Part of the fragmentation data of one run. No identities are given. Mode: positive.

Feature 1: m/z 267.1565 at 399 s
                #       mass/charge RelativeIntensity
                1          109.1038                19
                2          149.1396                12
                3          223.1060                12
                4          267.1542               100

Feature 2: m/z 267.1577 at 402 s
                #       mass/charge RelativeIntensity
                1          105.0286                85
                2          164.8875                78
                3          215.0202                72
                4          249.1295               100
                5          251.1990                97
                6          253.7989                31

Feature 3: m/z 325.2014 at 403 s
                #       mass/charge RelativeIntensity
                1           98.1081               100
                2          121.0646                88
                3          149.0579                70
                4          193.1431                71
                5          247.2111                63
                6          257.0410                71
                7          267.2713                63
                8          284.2649                71
                9          285.2430                75
               10          303.2828                58

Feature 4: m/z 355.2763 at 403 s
                #       mass/charge RelativeIntensity
                1           77.0015                11
                2           95.0171                17
                3          217.0788                12
                4          313.2962                17
                5          314.2788                 9
                6          329.2903                11
                7          331.2985                38
                8          333.3042                22
                9          338.3127                10
               10          355.2785               100

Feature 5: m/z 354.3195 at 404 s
                #       mass/charge RelativeIntensity
                1           85.0909                64
                2          204.1850                59
                3          222.0590                54
                4          239.0836                56
                5          293.1948                59
                6          313.2765               100
                7          331.2697                83
                8          331.3059                52
                9          332.2624                47
               10          352.2026                58

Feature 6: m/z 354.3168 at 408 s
                #       mass/charge RelativeIntensity
                1          105.0386                 9
                2          113.0717                12
                3          255.2046                11
                4          284.9071                12
                5          303.2554                15
                6          308.9630                12
                7          331.2169                10
                8          331.3053               100
                9          332.3012                12
               10          354.3186                71

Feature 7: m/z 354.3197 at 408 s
                #       mass/charge RelativeIntensity
                1          149.0995                18
                2          195.2162                20
                3          233.0817                19
                4          295.2858                22
                5          313.2690                27
                6          329.2990                21
                7          331.2950               100
                8          332.1520                22
                9          335.1816                18
               10          354.3199                95

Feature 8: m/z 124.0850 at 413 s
                #       mass/charge RelativeIntensity
                1          124.0572                34
                2          124.0871               100

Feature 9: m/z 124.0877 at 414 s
                #       mass/charge RelativeIntensity
                1          124.0444                15
                2          124.0871               100
                3          124.1820                 4
                4          124.2334                 4

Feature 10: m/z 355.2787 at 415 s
                #       mass/charge RelativeIntensity
                1           98.0443                 9
                2          117.0598                11
                3          313.2479                 6
                4          314.2912                 8
                5          331.3038                67
                6          332.2997                29
                7          333.2996                12
                8          334.2690                 8
                9          353.2838                10
               10          355.2761               100

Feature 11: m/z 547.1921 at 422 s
                #       mass/charge RelativeIntensity
                1           95.0847                 4
                2          157.9466                 5
                3          233.0520                 6
                4          233.0740                18
                5          234.0893                 3
                6          261.1192                 3
                7          337.0584                20
                8          337.1048               100
                9          338.1073                29
               10          339.1123                14

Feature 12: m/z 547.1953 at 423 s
                #       mass/charge RelativeIntensity
                1          233.0801                13
                2          300.9857                 4
                3          308.1559                 3
                4          337.0363                 6
                5          337.1053               100
                6          338.0061                 3
                7          338.0478                 3
                8          338.1087                29
                9          339.0977                 4
               10          511.1730                 3

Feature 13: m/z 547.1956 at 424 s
                #       mass/charge RelativeIntensity
                1          206.9998                 2
                2          233.0809                31
                3          302.8636                 2
                4          336.1402                 4
                5          337.1043               100
                6          338.1001                28
                7          339.1004                 3
                8          362.2165                 3
                9          365.1299                 4
               10          505.2539                 2

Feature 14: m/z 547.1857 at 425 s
                #       mass/charge RelativeIntensity
                1          233.0745                16
                2          286.0580                 3
                3          336.9435                 4
                4          337.1017               100
                5          338.0641                16
                6          338.0840                17
                7          338.1089                19
                8          339.1093                10
                9          415.9643                 5
               10          511.1357                 3

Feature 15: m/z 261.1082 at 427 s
                #       mass/charge RelativeIntensity
                1           80.0340                11
                2          114.0075                 8
                3          219.0625                 6
                4          261.1084               100

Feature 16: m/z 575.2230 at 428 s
                #       mass/charge RelativeIntensity
                1          225.1063                 5
                2          230.1436                 6
                3          233.0757                14
                4          261.1119                33
                5          337.1001                44
                6          338.1117                19
                7          365.1354               100
                8          366.0641                 7
                9          366.1526                18
               10          419.9576                 5

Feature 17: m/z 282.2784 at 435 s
                #       mass/charge RelativeIntensity
                1           83.0870                13
                2          111.0753                10
                3          121.1034                10
                4          139.1135                11
                5          163.1498                19
                6          164.1530                 9
                7          226.2166                10
                8          227.2012                 9
                9          265.2583                 9
               10          282.2757               100

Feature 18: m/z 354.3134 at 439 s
                #       mass/charge RelativeIntensity
                1           95.0182                21
                2          107.0503                23
                3          121.0675                24
                4          135.0843                23
                5          148.0795                22
                6          313.3117                20
                7          331.1922                29
                8          331.2990               100
                9          332.3110                39
               10          351.3008                32

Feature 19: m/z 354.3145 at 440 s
                #       mass/charge RelativeIntensity
                1          129.0918                 9
                2          131.0837                17
                3          226.9539                14
                4          257.1098                11
                5          313.2975                12
                6          314.2995                13
                7          331.2137                 9
                8          331.3042               100
                9          332.3067                31
               10          354.3103                50

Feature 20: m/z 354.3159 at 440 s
                #       mass/charge RelativeIntensity
                1          149.0952                10
                2          230.1352                11
                3          313.2918                22
                4          314.2640                10
                5          331.2731                37
                6          331.3005               100
                7          332.3102                28
                8          333.3118                12
                9          349.3148                15
               10          354.3204                48

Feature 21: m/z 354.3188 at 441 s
                #       mass/charge RelativeIntensity
                1           99.0352                16
                2          113.0103                16
                3          117.0764                11
                4          149.0519                14
                5          313.2864                18
                6          331.2971               100
                7          332.3118                27
                8          349.2747                22
                9          349.3100                34
               10          354.3185                93

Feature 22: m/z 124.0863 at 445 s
                #       mass/charge RelativeIntensity
                1           95.0536                14
                2          107.0612                14
                3          124.0849               100

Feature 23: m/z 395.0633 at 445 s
                #       mass/charge RelativeIntensity
                1          271.1591                12
                2          337.0107                 9
                3          337.0489                 8
                4          337.1047               100
                5          338.1118                22
                6          353.2741                 6
                7          393.3048                 6

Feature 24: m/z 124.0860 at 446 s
                #       mass/charge RelativeIntensity
                1          124.0330                11
                2          124.0577                21
                3          124.0878               100

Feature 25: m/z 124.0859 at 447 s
                #       mass/charge RelativeIntensity
                1          124.0318                17
                2          124.0865               100

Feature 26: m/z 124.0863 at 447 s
                #       mass/charge RelativeIntensity
                1           97.9577                 8
                2          124.0859               100

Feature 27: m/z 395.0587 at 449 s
                #       mass/charge RelativeIntensity
                1           97.0551                20
                2          237.1080                14
                3          274.1818                14
                4          306.2113                11
                5          327.1733                11
                6          337.0188                 9
                7          337.0596                32
                8          337.1057               100
                9          353.9677                11
               10          393.2685                16

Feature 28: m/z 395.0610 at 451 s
                #       mass/charge RelativeIntensity
                1           83.0537                18
                2          337.1093               100
                3          338.0187                13
                4          338.1082                49
                5          341.8869                 5
                6          353.2650                 7
                7          368.1967                12
                8          377.2755                12
                9          379.3224                18
               10          393.2255                12

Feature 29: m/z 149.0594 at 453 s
                #       mass/charge RelativeIntensity
                1          105.0265                15
                2          106.0387                14
                3          149.0567               100

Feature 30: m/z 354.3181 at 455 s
                #       mass/charge RelativeIntensity
                1          107.0549                15
                2          117.0371                12
                3          117.0766                18
                4          131.0850                17
                5          217.0620                13
                6          313.2928                19
                7          331.3146                58
                8          332.2968                20
                9          349.3115                20
               10          354.3156               100

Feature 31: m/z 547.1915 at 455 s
                #       mass/charge RelativeIntensity
                1          204.9621                 3
                2          217.0796                 5
                3          233.0829                22
                4          234.0979                 5
                5          296.0333                 5
                6          336.9954                 7
                7          337.1019               100
                8          338.0970                18
                9          365.1182                 8
               10          373.2576                 4

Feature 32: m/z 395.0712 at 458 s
                #       mass/charge RelativeIntensity
                1           80.9461                11
                2          261.0349                 7
                3          313.1591                 8
                4          325.2496                18
                5          337.0565                14
                6          337.1029               100
                7          338.1127                 5
                8          339.1089                 6
                9          367.1872                 7

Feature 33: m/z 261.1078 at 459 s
                #       mass/charge RelativeIntensity
                1          260.3829                10
                2          261.0400                16
                3          261.1122               100
                4          261.2044                 7

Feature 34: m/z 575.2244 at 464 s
                #       mass/charge RelativeIntensity
                1          191.0288                11
                2          193.1067                 9
                3          233.0747                10
                4          261.1069                52
                5          262.1047                10
                6          337.1022               100
                7          338.1078                18
                8          365.1307                99
                9          366.1467                23
               10          366.2946                10

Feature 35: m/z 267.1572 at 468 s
                #       mass/charge RelativeIntensity
                1          175.0785                19
                2          264.9772                22
                3          267.1547               100

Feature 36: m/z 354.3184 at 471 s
                #       mass/charge RelativeIntensity
                1          118.0646                10
                2          121.0916                10
                3          167.1818                15
                4          197.1593                10
                5          285.2633                12
                6          313.2928                27
                7          314.2883                10
                8          314.3149                10
                9          331.3064               100
               10          332.2953                30

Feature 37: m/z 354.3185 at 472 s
                #       mass/charge RelativeIntensity
                1           95.0146                13
                2          105.0339                 7
                3          127.0994                 6
                4          131.0824                10
                5          285.0690                 6
                6          313.2919                10
                7          331.3027                96
                8          333.3054                 6
                9          349.3213                12
               10          354.3141               100

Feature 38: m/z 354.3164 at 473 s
                #       mass/charge RelativeIntensity
                1           95.0021                 8
                2          113.0259                 7
                3          131.0945                 9
                4          313.2841                18
                5          314.2947                11
                6          331.2207                10
                7          331.2975                97
                8          332.3045                36
                9          349.2872                10
               10          354.3173               100

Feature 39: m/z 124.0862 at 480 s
                #       mass/charge RelativeIntensity
                1          124.0664                16
                2          124.0868               100

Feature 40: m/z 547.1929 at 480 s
                #       mass/charge RelativeIntensity
                1          233.0785                17
                2          234.0536                 4
                3          234.0847                 5
                4          255.1129                 6
                5          337.1055               100
                6          337.8264                 4
                7          338.0204                 4
                8          338.1093                34
                9          338.1917                 7
               10          339.1114                10

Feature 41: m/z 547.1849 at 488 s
                #       mass/charge RelativeIntensity
                1          233.0675                 9
                2          303.0714                 5
                3          305.1424                 9
                4          337.0981               100
                5          338.0711                12
                6          338.1053                19
                7          345.0739                 5
                8          385.1185                 5
                9          390.4114                 5
               10          425.1101                 5

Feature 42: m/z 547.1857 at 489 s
                #       mass/charge RelativeIntensity
                1          233.0694                14
                2          234.0352                 4
                3          234.0698                 5
                4          320.8968                 4
                5          325.0052                 4
                6          337.0158                 8
                7          337.1060               100
                8          338.1053                26
                9          365.1174                 4
               10          405.9968                 4

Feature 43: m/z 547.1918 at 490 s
                #       mass/charge RelativeIntensity
                1          207.0028                 7
                2          233.0637                12
                3          233.0879                13
                4          267.1512                 6
                5          336.1143                 8
                6          337.1017               100
                7          338.0978                15
                8          353.1092                 7
                9          399.0867                 7
               10          416.9763                 7

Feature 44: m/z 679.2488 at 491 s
                #       mass/charge RelativeIntensity
                1          337.1018                55
                2          338.1029                 9
                3          365.1329               100
                4          366.1410                24
                5          367.1357                 3

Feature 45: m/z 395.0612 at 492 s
                #       mass/charge RelativeIntensity
                1          148.9683                14
                2          243.0377                 5
                3          337.0529                14
                4          337.1063               100
                5          337.2732                 5
                6          337.6693                 4
                7          338.0783                 8
                8          338.1103                33
                9          353.2798                11
               10          393.3225                 6

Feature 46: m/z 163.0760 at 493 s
                #       mass/charge RelativeIntensity
                1          105.0340               100

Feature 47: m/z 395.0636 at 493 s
                #       mass/charge RelativeIntensity
                1           80.9453                14
                2          327.2297                15
                3          337.0983               100
                4          338.0651                15
                5          338.1078                16
                6          338.1306                16
                7          339.0976                19
                8          354.2758                18
                9          356.0686                15
               10          393.1984                15

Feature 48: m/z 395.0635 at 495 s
                #       mass/charge RelativeIntensity
                1          233.0703                12
                2          253.1218                12
                3          337.0979               100
                4          338.1042                28
                5          339.0894                13
                6          346.2150                 5
                7          353.2847                14

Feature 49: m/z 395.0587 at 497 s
                #       mass/charge RelativeIntensity
                1           80.9443                20
                2          140.1374                18
                3          219.0610                10
                4          235.1396                 9
                5          328.2201                 9
                6          331.1821                12
                7          337.1057               100
                8          338.0840                11
                9          375.0285                 7
               10          377.3254                 7

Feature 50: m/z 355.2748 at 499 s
                #       mass/charge RelativeIntensity
                1          131.0963                 5
                2          222.0493                10
                3          233.0685                 8
                4          321.3117                 9
                5          331.2131                 5
                6          331.2753                 5
                7          331.3025                 7
                8          333.3132                 6
                9          353.2572                 5
               10          355.2724               100

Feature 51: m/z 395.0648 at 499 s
                #       mass/charge RelativeIntensity
                1          187.0309                24
                2          194.9563                17
                3          195.0984                11
                4          329.8474                17
                5          336.9700                21
                6          337.0667                22
                7          337.1052               100
                8          338.1082                24
                9          339.1059                12
               10          354.1519                21

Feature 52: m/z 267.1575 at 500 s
                #       mass/charge RelativeIntensity
                1          249.1419                19
                2          267.1572               100

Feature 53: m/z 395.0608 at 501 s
                #       mass/charge RelativeIntensity
                1           80.9393                26
                2          174.9196                18
                3          268.9946                17
                4          324.9645                21
                5          337.1075               100
                6          338.0671                27
                7          347.1689                16
                8          360.2040                21
                9          373.1509                19
               10          393.2226                19

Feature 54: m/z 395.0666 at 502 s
                #       mass/charge RelativeIntensity
                1          125.1261                14
                2          190.9888                 9
                3          293.1506                 7
                4          317.3214                 7
                5          336.9981                 7
                6          337.1044               100
                7          352.1063                 7
                8          377.3230                 7
                9          379.3192                16
               10          393.3090                23

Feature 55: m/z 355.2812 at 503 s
                #       mass/charge RelativeIntensity
                1          169.1388                10
                2          270.1030                 6
                3          319.0408                10
                4          331.2955                 9
                5          348.0669                 4
                6          355.2807               100

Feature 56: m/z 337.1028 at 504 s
                #       mass/charge RelativeIntensity
                1          114.0868                 1
                2          321.3131                 2
                3          322.3100                 1
                4          337.1034               100

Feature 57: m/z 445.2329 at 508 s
                #       mass/charge RelativeIntensity
                1          129.0677                24
                2          132.1030                46
                3          260.0215                22
                4          261.1204                19
                5          344.1626                19
                6          371.1518                23
                7          389.1496                18
                8          443.2931                32
                9          443.3237                20
               10          445.2371               100

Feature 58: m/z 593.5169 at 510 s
                #       mass/charge RelativeIntensity
                1          115.0732                 6
                2          233.1794                 8
                3          241.1176                 8
                4          277.1266                 7
                5          279.1602                 7
                6          337.0970                18
                7          365.1384                13
                8          366.1298                 6
                9          486.8527                 6
               10          593.5150               100

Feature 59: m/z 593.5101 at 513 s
                #       mass/charge RelativeIntensity
                1          175.1276                 7
                2          233.1725                 8
                3          262.1181                 6
                4          273.2254                 7
                5          279.1487                 5
                6          283.1372                 6
                7          309.3257                 6
                8          310.3089                 6
                9          337.1047                12
               10          593.5134               100

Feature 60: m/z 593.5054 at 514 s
                #       mass/charge RelativeIntensity
                1          117.0915                 8
                2          175.1342                11
                3          187.0895                 7
                4          251.0676                 8
                5          251.1070                 7
                6          251.1297                22
                7          310.3135                 7
                8          338.0994                 9
                9          365.1183                10
               10          593.5102               100

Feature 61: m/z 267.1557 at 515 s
                #       mass/charge RelativeIntensity
                1          231.0695                10
                2          264.9329                 4
                3          267.1535               100

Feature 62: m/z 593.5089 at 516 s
                #       mass/charge RelativeIntensity
                1          279.1378                 7
                2          281.1349                 8
                3          299.0500                 6
                4          310.3167                15
                5          327.2658                 6
                6          327.3447                 8
                7          339.0754                 7
                8          357.0444                 6
                9          591.3998                 6
               10          593.5081               100

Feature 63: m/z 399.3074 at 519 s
                #       mass/charge RelativeIntensity
                1          233.0789                 6
                2          337.0800                10
                3          338.0775                 6
                4          381.3242                 4
                5          381.3577                10
                6          399.3070               100

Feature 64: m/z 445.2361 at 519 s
                #       mass/charge RelativeIntensity
                1          227.1700                42
                2          233.0684                65
                3          277.0384                81
                4          315.0794                43
                5          359.0435                46
                6          360.0151                48
                7          389.1743                59
                8          426.2723                37
                9          430.0811                37
               10          443.3285               100

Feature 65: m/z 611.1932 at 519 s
                #       mass/charge RelativeIntensity
                1          239.0947                29
                2          240.0963                24
                3          267.1481                26
                4          285.0144                68
                5          299.0613                70
                6          355.0646               100
                7          356.0677                65
                8          357.0586                33
                9          373.0840                27
               10          611.1855                52

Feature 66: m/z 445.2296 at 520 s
                #       mass/charge RelativeIntensity
                1          159.0258                29
                2          178.9941                24
                3          233.0746                39
                4          259.0184                27
                5          287.0840                26
                6          315.0967                25
                7          389.1080                24
                8          409.3513                24
                9          443.3345                73
               10          445.2229               100

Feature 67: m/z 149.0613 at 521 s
                #       mass/charge RelativeIntensity
                1          105.0357                13
                2          149.0602               100

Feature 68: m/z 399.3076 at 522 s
                #       mass/charge RelativeIntensity
                1          190.9131                 5
                2          285.0707                 6
                3          333.2141                 7
                4          337.1006                 6
                5          338.1056                16
                6          339.1994                 6
                7          379.2539                 7
                8          399.3043               100

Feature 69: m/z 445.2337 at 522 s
                #       mass/charge RelativeIntensity
                1          179.0532                23
                2          179.0709                15
                3          187.1375                21
                4          253.1521                17
                5          259.0258                21
                6          315.1129                14
                7          359.0142                21
                8          389.1430                28
                9          443.3371                35
               10          445.2371               100

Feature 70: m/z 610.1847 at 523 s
                #       mass/charge RelativeIntensity
                1          239.0902                20
                2          266.9972                11
                3          267.1530                18
                4          285.0101                16
                5          299.0610                21
                6          300.0607                20
                7          337.1216                12
                8          355.0696               100
                9          356.0632                19
               10          357.0744                18

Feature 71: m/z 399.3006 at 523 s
                #       mass/charge RelativeIntensity
                1          175.1435                29
                2          204.0591                59
                3          235.0558                39
                4          325.1567                81
                5          337.1023               100
                6          337.1355                61
                7          338.0507                19
                8          380.3178                53

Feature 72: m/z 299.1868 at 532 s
                #       mass/charge RelativeIntensity
                1          177.0066                 7
                2          233.0633                 5
                3          252.8817                11
                4          265.2150                10
                5          279.2152                 9
                6          282.2453                 9
                7          293.9989                16
                8          299.1867               100

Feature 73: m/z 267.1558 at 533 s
                #       mass/charge RelativeIntensity
                1          101.0628                92
                2          173.0836               100
                3          191.1037                96
                4          212.1457                87
                5          214.1324                71
                6          227.2676                98
                7          249.1486                81

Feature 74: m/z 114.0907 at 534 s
                #       mass/charge RelativeIntensity
                1           86.0603                18
                2          114.0923               100

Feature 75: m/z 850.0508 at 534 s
                #       mass/charge RelativeIntensity
                1          291.2075                23
                2          309.2770                21
                3          337.0619                23
                4          337.0930                56
                5          365.1338                35
                6          505.3391                48
                7          676.0150                26
                8          679.4657                21
                9          807.9555                24
               10          808.0164               100

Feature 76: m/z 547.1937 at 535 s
                #       mass/charge RelativeIntensity
                1          197.1806                 9
                2          207.0872                11
                3          233.0864                15
                4          261.1157                10
                5          295.0997                13
                6          337.0287                10
                7          337.1024               100
                8          338.0997                27
                9          345.2978                13
               10          365.1032                12

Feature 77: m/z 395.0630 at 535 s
                #       mass/charge RelativeIntensity
                1          225.1093                17
                2          303.0853                14
                3          336.9929                14
                4          337.0725                30
                5          337.1071               100
                6          338.0973                11
                7          377.3184                15
                8          393.2021                16
                9          393.2247                12
               10          393.2713                13

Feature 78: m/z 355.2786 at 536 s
                #       mass/charge RelativeIntensity
                1          188.9103                13
                2          240.0652                 7
                3          270.9872                 8
                4          353.0985                 5
                5          353.1635                 7
                6          353.2010                 7
                7          355.2797               100

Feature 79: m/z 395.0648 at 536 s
                #       mass/charge RelativeIntensity
                1          159.1203                16
                2          190.1549                14
                3          291.1676                12
                4          334.3112                13
                5          335.1630                 9
                6          337.0948               100
                7          339.0897                12
                8          349.1830                11
                9          377.3256                 9
               10          393.2842                10

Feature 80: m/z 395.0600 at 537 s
                #       mass/charge RelativeIntensity
                1           95.0858                21
                2          159.1033                20
                3          233.2310                23
                4          234.2303                15
                5          255.2081                24
                6          263.0675                 9
                7          271.2462                14
                8          336.9879                22
                9          337.1060               100
               10          393.1854                16

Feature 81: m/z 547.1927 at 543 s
                #       mass/charge RelativeIntensity
                1          233.0732                17
                2          234.0741                17
                3          335.7178                11
                4          337.0648                27
                5          337.1046               100
                6          338.1118                55
                7          376.1839                15
                8          382.9366                18
                9          500.1460                 9
               10          525.7786                14

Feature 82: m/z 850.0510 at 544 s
                #       mass/charge RelativeIntensity
                1          115.0766                35
                2          118.0901                34
                3          337.0704                40
                4          337.1059                93
                5          338.0520                38
                6          338.1084                42
                7          365.1336                64
                8          807.9928                76
                9          808.0255               100
               10          850.0495                84

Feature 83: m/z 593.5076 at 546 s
                #       mass/charge RelativeIntensity
                1           97.0515                 7
                2          140.0329                 5
                3          251.0824                 7
                4          291.1898                 7
                5          337.0775                 6
                6          337.1188                 9
                7          338.0918                 9
                8          433.2617                 6
                9          563.3748                 6
               10          593.5066               100

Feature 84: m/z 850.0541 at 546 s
                #       mass/charge RelativeIntensity
                1          244.1552                25
                2          297.2547                23
                3          337.1158                58
                4          338.0913                35
                5          359.9424                23
                6          365.1352                41
                7          366.1340                26
                8          807.9536                48
                9          808.0079               100
               10          850.0431                30

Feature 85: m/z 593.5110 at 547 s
                #       mass/charge RelativeIntensity
                1          250.0969                78
                2          253.0995                57
                3          279.1637                54
                4          337.1060               100
                5          337.2751                52
                6          365.1265                54
                7          366.1277                63
                8          390.3395                58
                9          526.9733                53
               10          545.9173                59

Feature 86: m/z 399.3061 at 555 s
                #       mass/charge RelativeIntensity
                1          124.0884                 7
                2          161.1362                11
                3          233.0838                 8
                4          289.0866                 5
                5          337.0866                10
                6          375.1213                 9
                7          394.7191                 6
                8          397.2523                 8
                9          397.2894                 5
               10          399.3080               100

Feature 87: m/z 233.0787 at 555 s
                #       mass/charge RelativeIntensity
                1          232.1527                 5
                2          233.0062                 4
                3          233.0462                28
                4          233.0781               100
                5          233.1684                 4

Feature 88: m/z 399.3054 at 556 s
                #       mass/charge RelativeIntensity
                1          184.8812                 8
                2          215.0312                 9
                3          233.0658                10
                4          233.1645                18
                5          243.2093                 9
                6          337.0962                 8
                7          338.1013                14
                8          338.3574                 9
                9          397.1555                15
               10          399.3073               100

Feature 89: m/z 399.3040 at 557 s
                #       mass/charge RelativeIntensity
                1          163.0776                67
                2          187.0976               100
                3          199.0773                83
                4          258.2226                71
                5          337.0674                90
                6          337.1031                85
                7          397.2659                50

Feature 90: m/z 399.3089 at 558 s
                #       mass/charge RelativeIntensity
                1          163.0704                11
                2          166.1511                13
                3          234.0770                15
                4          271.1380                14
                5          318.0370                17
                6          337.0354                14
                7          338.0606                17
                8          339.0053                14
                9          397.3124                10
               10          399.3068               100

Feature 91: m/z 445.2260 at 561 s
                #       mass/charge RelativeIntensity
                1          111.0630                15
                2          189.0197                14
                3          225.0511                17
                4          237.0868                16
                5          315.1070                15
                6          345.1608                17
                7          346.1832                15
                8          443.2697                25
                9          443.3339                72
               10          445.2302               100

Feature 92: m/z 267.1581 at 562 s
                #       mass/charge RelativeIntensity
                1           99.0923                 7
                2          153.0827                11
                3          249.1340                 9
                4          251.1537                11
                5          267.1559               100

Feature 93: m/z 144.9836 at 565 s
                #       mass/charge RelativeIntensity
                1          121.9503                29
                2          121.9680               100

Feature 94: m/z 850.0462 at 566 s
                #       mass/charge RelativeIntensity
                1          337.0528                22
                2          337.0882                29
                3          365.0759                28
                4          366.1432                26
                5          393.3608                26
                6          505.3360                28
                7          808.0049               100
                8          809.0473                25
                9          847.6747                21
               10          850.0572                37

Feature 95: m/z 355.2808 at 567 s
                #       mass/charge RelativeIntensity
                1          125.1002                70
                2          222.0547               100
                3          270.1162                80
                4          291.0082                87
                5          330.6938                39

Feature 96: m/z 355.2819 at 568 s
                #       mass/charge RelativeIntensity
                1          181.1971                11
                2          223.0535                 5
                3          309.1333                 7
                4          336.1381                 7
                5          353.2428                 7
                6          355.2799               100

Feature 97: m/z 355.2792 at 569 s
                #       mass/charge RelativeIntensity
                1          238.1605                 9
                2          285.1421                10
                3          353.2442                 6
                4          355.2740               100

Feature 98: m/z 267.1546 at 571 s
                #       mass/charge RelativeIntensity
                1          127.0019                16
                2          167.1047                23
                3          267.1576               100

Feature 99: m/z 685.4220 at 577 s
                #       mass/charge RelativeIntensity
                1          233.0813                43
                2          240.0276                40
                3          311.2916                47
                4          337.0895                89
                5          337.1118                54
                6          339.1138               100
                7          366.1412                62
                8          401.1045                61
                9          445.2021                62
               10          457.1859                51

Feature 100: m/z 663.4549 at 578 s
                #       mass/charge RelativeIntensity
                1          327.0770                97
                2          328.0739                41
                3          383.1379                73
                4          495.2443                91
                5          495.2735                84
                6          496.2323                33
                7          496.2698                55
                8          551.3350                58
                9          607.3936                42
               10          663.4639               100

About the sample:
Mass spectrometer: maXis
Run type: blank
Method: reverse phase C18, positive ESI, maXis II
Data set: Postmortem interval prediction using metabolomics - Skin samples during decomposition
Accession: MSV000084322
